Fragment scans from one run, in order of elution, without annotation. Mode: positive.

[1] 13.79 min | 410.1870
mass_to_charge = [130.0653, 144.0812, 146.0605, 188.0713, 189.0740, 208.0996, 223.1236, 224.1268, 281.1295]
int = [2, 2, 10, 29, 3, 2, 100, 16, 4]

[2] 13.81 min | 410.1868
mass_to_charge = [144.0816, 146.0609, 188.0712, 189.0747, 223.1236, 224.1269, 281.1298, 410.1884]
int = [3, 9, 29, 4, 100, 15, 4, 2]

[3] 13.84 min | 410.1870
mass_to_charge = [130.0657, 144.0809, 146.0603, 188.0714, 189.0742, 223.1237, 224.1271, 281.1282]
int = [3, 3, 9, 28, 4, 100, 14, 4]

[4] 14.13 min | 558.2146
mass_to_charge = [146.0599, 184.0875, 185.0908, 188.0714, 189.0748, 215.0816, 371.1517, 372.1544, 373.1591, 375.1466, 558.2159]
int = [3, 86, 12, 30, 4, 2, 100, 27, 3, 3, 20]

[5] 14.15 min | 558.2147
mass_to_charge = [130.0658, 146.0605, 184.0876, 185.0909, 188.0713, 189.0745, 242.0931, 371.1516, 372.1546, 373.1593, 375.1462, 558.2155]
int = [2, 2, 91, 11, 29, 3, 2, 100, 26, 3, 4, 18]

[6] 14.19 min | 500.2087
mass_to_charge = [146.0606, 188.0711, 196.0874, 197.0907, 313.1458, 314.1489, 315.1520, 383.1515, 384.1552, 500.2097]
int = [4, 10, 61, 9, 100, 24, 3, 8, 2, 6]

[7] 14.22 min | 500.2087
mass_to_charge = [146.0604, 188.0712, 196.0875, 197.0907, 313.1458, 314.1490, 315.1522, 383.1516, 384.1547, 500.2098]
int = [4, 9, 62, 9, 100, 25, 3, 8, 2, 7]

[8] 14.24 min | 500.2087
mass_to_charge = [146.0604, 188.0713, 196.0875, 197.0907, 313.1457, 314.1490, 315.1524, 383.1517, 384.1548, 500.2099]
int = [4, 11, 65, 9, 100, 25, 3, 9, 2, 8]

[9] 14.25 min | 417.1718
mass_to_charge = [130.0658, 188.0710, 245.1084, 257.0958, 272.1190, 273.1223, 300.1140, 301.1172, 417.1720]
int = [2, 3, 8, 2, 100, 23, 21, 5, 4]

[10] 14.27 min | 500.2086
mass_to_charge = [146.0606, 188.0712, 196.0876, 197.0907, 313.1458, 314.1490, 315.1525, 383.1516, 384.1545, 500.2102]
int = [4, 10, 65, 9, 100, 24, 3, 9, 2, 7]

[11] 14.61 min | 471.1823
mass_to_charge = [130.0655, 146.0609, 185.0720, 188.0711, 245.1082, 273.1025, 284.1192, 285.1222, 286.1258, 287.1300, 342.1254, 471.1831]
int = [2, 5, 5, 14, 6, 5, 100, 20, 2, 3, 3, 12]

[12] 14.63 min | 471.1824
mass_to_charge = [146.0605, 185.0719, 188.0713, 245.1077, 273.1034, 284.1193, 285.1226, 286.1254, 342.1248, 471.1827]
int = [5, 3, 13, 3, 2, 100, 21, 2, 3, 11]

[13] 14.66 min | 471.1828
mass_to_charge = [146.0606, 188.0714, 284.1193, 285.1226, 286.1263, 342.1252, 471.1833]
int = [3, 14, 100, 21, 3, 3, 11]

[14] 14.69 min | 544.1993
mass_to_charge = [144.0449, 188.0711, 309.1152, 311.1303, 312.1335, 313.1422, 339.1258, 357.1362, 358.1406, 369.1357, 498.1949, 499.1978, 544.2001]
int = [3, 21, 5, 100, 25, 3, 3, 9, 2, 2, 24, 9, 4]

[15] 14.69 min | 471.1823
mass_to_charge = [146.0604, 188.0713, 284.1193, 285.1225, 342.1250, 471.1832]
int = [5, 16, 100, 20, 3, 11]

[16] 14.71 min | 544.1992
mass_to_charge = [144.0445, 146.0604, 188.0714, 189.0748, 309.1146, 311.1304, 312.1335, 313.1402, 339.1249, 357.1360, 358.1394, 498.1943, 499.1971, 544.1995]
int = [3, 3, 19, 2, 5, 100, 23, 3, 5, 10, 3, 25, 11, 3]

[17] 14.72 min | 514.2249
mass_to_charge = [188.0709, 210.1033, 211.1068, 327.1615, 328.1649, 329.1686, 385.1665, 397.1671, 398.1698, 514.2250]
int = [8, 55, 7, 100, 26, 3, 2, 11, 3, 13]

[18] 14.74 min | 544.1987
mass_to_charge = [144.0453, 146.0602, 188.0713, 309.1148, 311.1302, 312.1332, 313.1405, 339.1256, 357.1365, 358.1389, 498.1948, 499.1967, 544.1989]
int = [2, 2, 20, 5, 100, 23, 3, 4, 10, 3, 23, 9, 3]

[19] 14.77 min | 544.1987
mass_to_charge = [130.0653, 144.0449, 146.0606, 188.0714, 189.0748, 309.1141, 311.1301, 312.1336, 313.1407, 338.1299, 339.1268, 357.1360, 498.1945, 499.1977, 500.1992, 544.1983]
int = [2, 3, 3, 18, 2, 5, 100, 25, 3, 2, 4, 10, 24, 8, 2, 2]

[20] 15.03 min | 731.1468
mass_to_charge = [275.0320, 293.0418, 295.0376, 313.0484, 314.0505, 331.0589, 339.0272, 357.0380, 358.0414, 375.0492, 387.0854, 388.0898, 431.0752, 432.0783, 433.0803, 435.0680, 435.0980, 639.1000, 640.1041]
int = [2, 3, 12, 17, 3, 6, 5, 12, 3, 10, 13, 2, 100, 18, 4, 2, 5, 10, 3]

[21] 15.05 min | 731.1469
mass_to_charge = [130.0654, 293.0427, 295.0373, 301.0848, 313.0482, 314.0523, 331.0583, 336.0762, 339.0274, 357.0385, 358.0406, 375.0496, 387.0852, 388.0898, 431.0750, 432.0784, 433.0796, 435.0969, 639.1008, 640.1025]
int = [2, 3, 11, 2, 15, 2, 7, 2, 3, 11, 2, 8, 11, 2, 100, 18, 3, 5, 9, 3]

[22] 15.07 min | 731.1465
mass_to_charge = [197.0715, 275.0310, 293.0424, 295.0375, 301.0844, 313.0480, 314.0520, 331.0585, 339.0271, 357.0382, 375.0479, 387.0847, 388.0890, 431.0751, 432.0785, 433.0791, 435.0966, 639.1010, 640.1041]
int = [3, 2, 4, 11, 2, 16, 2, 7, 6, 13, 9, 11, 2, 100, 20, 3, 4, 9, 3]

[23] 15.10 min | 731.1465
mass_to_charge = [197.0716, 275.0306, 293.0416, 295.0378, 313.0481, 314.0505, 331.0587, 339.0271, 357.0386, 375.0485, 387.0849, 431.0753, 432.0780, 433.0779, 435.0966, 639.1003, 640.1041]
int = [2, 2, 3, 9, 15, 3, 6, 5, 10, 8, 12, 100, 19, 3, 4, 8, 2]

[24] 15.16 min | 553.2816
mass_to_charge = [130.0649, 144.0810, 146.0601, 179.1547, 188.0711, 192.1632, 193.1714, 210.1523, 215.0818, 229.1407, 237.1601, 313.0995, 314.0993, 339.2075, 340.2103, 348.2631, 349.1927, 349.2672, 351.2077, 363.2105, 366.1624, 366.2189, 367.2229, 370.2430, 370.8848, 378.2183, 380.2347, 386.2678, 388.8934, 406.1519, 424.2252, 425.2267, 507.2782, 537.2298, 551.2982, 553.2827]
int = [6, 1, 3, 3, 13, 1, 2, 1, 8, 1, 4, 3, 2, 12, 4, 4, 2, 2, 4, 2, 2, 40, 10, 1, 4, 2, 3, 4, 4, 1, 12, 3, 3, 2, 1, 100]

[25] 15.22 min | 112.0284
mass_to_charge = [56.9648, 56.9994, 60.9576, 66.0048, 68.9811, 72.9375, 74.9760, 75.0102, 75.0438, 82.9807, 84.0153, 86.9753, 87.0042, 90.9476, 92.0494, 93.0207, 98.9756, 100.9907, 104.9879, 108.9584, 110.0599]
int = [68, 10, 4, 9, 2, 4, 3, 11, 3, 100, 25, 13, 5, 3, 6, 23, 5, 5, 3, 2, 6]

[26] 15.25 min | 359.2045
mass_to_charge = [106.0663, 130.0651, 131.0015, 144.0452, 144.0829, 146.0603, 149.0118, 158.0599, 177.0880, 183.0900, 187.0874, 188.0712, 189.0754, 199.0869, 202.0516, 207.0991, 211.0844, 226.2174, 227.2206, 229.1405, 245.1074, 263.1182, 265.0937, 266.0954, 267.0921, 267.1494, 271.1233, 283.1065, 284.1191, 285.1023, 296.1194, 298.1347, 312.1152, 313.2272, 357.2260, 357.2493]
int = [6, 46, 7, 15, 6, 14, 6, 10, 32, 7, 6, 39, 8, 6, 5, 11, 5, 100, 19, 11, 7, 12, 23, 9, 11, 5, 5, 6, 9, 10, 8, 8, 27, 8, 69, 5]

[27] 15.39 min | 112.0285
mass_to_charge = [56.9647, 56.9994, 60.9578, 66.0047, 68.9649, 68.9819, 72.9370, 74.9761, 75.0099, 82.9806, 84.0154, 86.9754, 87.0039, 92.0494, 93.0203, 97.9689, 98.9755, 99.9493, 100.9915, 104.9865, 110.0600]
int = [77, 8, 3, 12, 2, 2, 5, 3, 13, 100, 26, 20, 4, 3, 25, 5, 5, 2, 3, 4, 6]

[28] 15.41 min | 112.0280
mass_to_charge = [56.9647, 56.9995, 60.9572, 65.0386, 72.9369, 75.0103, 82.9807, 83.9834, 84.0147, 86.9749, 92.0496, 93.0213, 97.9687, 98.9760, 99.9485, 100.9911, 110.0608]
int = [97, 3, 3, 2, 5, 3, 100, 3, 6, 9, 2, 3, 3, 6, 5, 4, 7]

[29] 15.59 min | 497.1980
mass_to_charge = [146.0605, 188.0714, 189.0745, 310.1348, 311.1380, 312.1419, 368.1402, 497.1987]
int = [5, 17, 2, 100, 24, 3, 4, 3]

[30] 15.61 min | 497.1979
mass_to_charge = [146.0605, 188.0711, 189.0747, 310.1348, 311.1381, 312.1417, 368.1404, 497.1997]
int = [7, 18, 3, 100, 24, 3, 4, 4]

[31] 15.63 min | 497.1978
mass_to_charge = [146.0604, 188.0712, 189.0746, 310.1348, 311.1379, 312.1411, 368.1408, 497.1987]
int = [6, 19, 2, 100, 24, 3, 4, 4]

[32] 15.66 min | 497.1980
mass_to_charge = [146.0604, 188.0712, 189.0746, 310.1349, 311.1380, 312.1416, 368.1406, 497.1989]
int = [6, 19, 2, 100, 23, 3, 4, 4]

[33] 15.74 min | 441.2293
mass_to_charge = [130.0654, 144.0807, 146.0608, 184.1000, 185.1074, 188.0715, 189.0749, 195.0924, 196.0859, 205.0973, 211.1109, 212.1187, 213.1223, 222.1031, 223.1098, 225.1278, 225.1396, 226.2175, 227.1558, 237.1380, 251.1544, 254.1662, 255.1696, 264.1501, 265.1536, 268.1105, 310.1559, 312.1719, 313.1455, 322.1344, 395.2249, 399.1824, 400.1848, 438.2179, 439.2220, 441.2302]
int = [4, 2, 3, 2, 2, 20, 3, 7, 1, 2, 22, 18, 3, 8, 1, 2, 8, 2, 2, 1, 2, 53, 10, 10, 2, 2, 5, 6, 3, 1, 2, 5, 1, 3, 2, 100]

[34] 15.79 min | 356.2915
mass_to_charge = [85.0759, 86.0605, 97.0759, 122.0967, 130.0655, 146.0602, 180.1019, 188.0713, 226.2173, 227.2211, 251.1549, 267.1134, 309.1608, 310.1649, 312.1137]
int = [3, 3, 3, 4, 8, 3, 3, 11, 100, 13, 5, 4, 11, 3, 2]

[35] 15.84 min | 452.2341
mass_to_charge = [146.0604, 188.0714, 189.0751, 265.1707, 266.1742, 323.1762, 452.2350]
int = [5, 17, 2, 100, 21, 3, 6]

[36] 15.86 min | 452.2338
mass_to_charge = [146.0604, 188.0710, 189.0744, 265.1706, 266.1738, 267.1774, 323.1761, 452.2346]
int = [5, 16, 2, 100, 20, 2, 4, 6]

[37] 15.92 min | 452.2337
mass_to_charge = [146.0603, 188.0712, 189.0745, 207.0995, 265.1706, 266.1740, 323.1764, 452.2345]
int = [6, 16, 2, 2, 100, 20, 4, 6]

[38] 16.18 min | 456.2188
mass_to_charge = [130.0652, 144.0813, 188.0702, 196.0877, 197.0909, 226.2173, 229.1345, 313.1456, 314.1491, 315.1510, 339.1618, 340.1651, 456.2198]
int = [3, 15, 5, 60, 7, 4, 4, 100, 22, 2, 20, 5, 30]

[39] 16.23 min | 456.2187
mass_to_charge = [130.0655, 144.0810, 188.0710, 196.0876, 197.0901, 313.1457, 314.1487, 315.1522, 339.1615, 340.1646, 456.2200]
int = [3, 15, 4, 59, 8, 100, 26, 3, 24, 6, 34]

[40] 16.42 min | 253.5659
mass_to_charge = [67.0538, 71.0856, 72.0444, 81.0703, 86.0964, 130.0655, 131.0018, 131.0692, 133.0348, 144.0448, 145.0485, 146.0605, 161.0300, 162.0339, 163.0269, 188.0713, 197.0382, 198.2215, 199.0556, 201.0786, 207.0717, 211.1435, 212.2386, 215.0494, 216.2327, 217.0649, 218.0693, 223.0176, 226.2188, 227.0813, 231.0449, 235.0770, 237.1395, 242.0323, 243.0455, 251.1599]
int = [3, 3, 4, 3, 4, 61, 8, 5, 3, 100, 5, 3, 18, 3, 5, 3, 3, 10, 15, 3, 11, 3, 3, 7, 3, 19, 5, 3, 7, 3, 6, 6, 4, 3, 29, 4]

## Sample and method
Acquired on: maXis
Preparation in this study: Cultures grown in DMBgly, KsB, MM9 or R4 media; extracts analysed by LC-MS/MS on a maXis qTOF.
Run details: run type: medium control; medium: DMBgly
Project: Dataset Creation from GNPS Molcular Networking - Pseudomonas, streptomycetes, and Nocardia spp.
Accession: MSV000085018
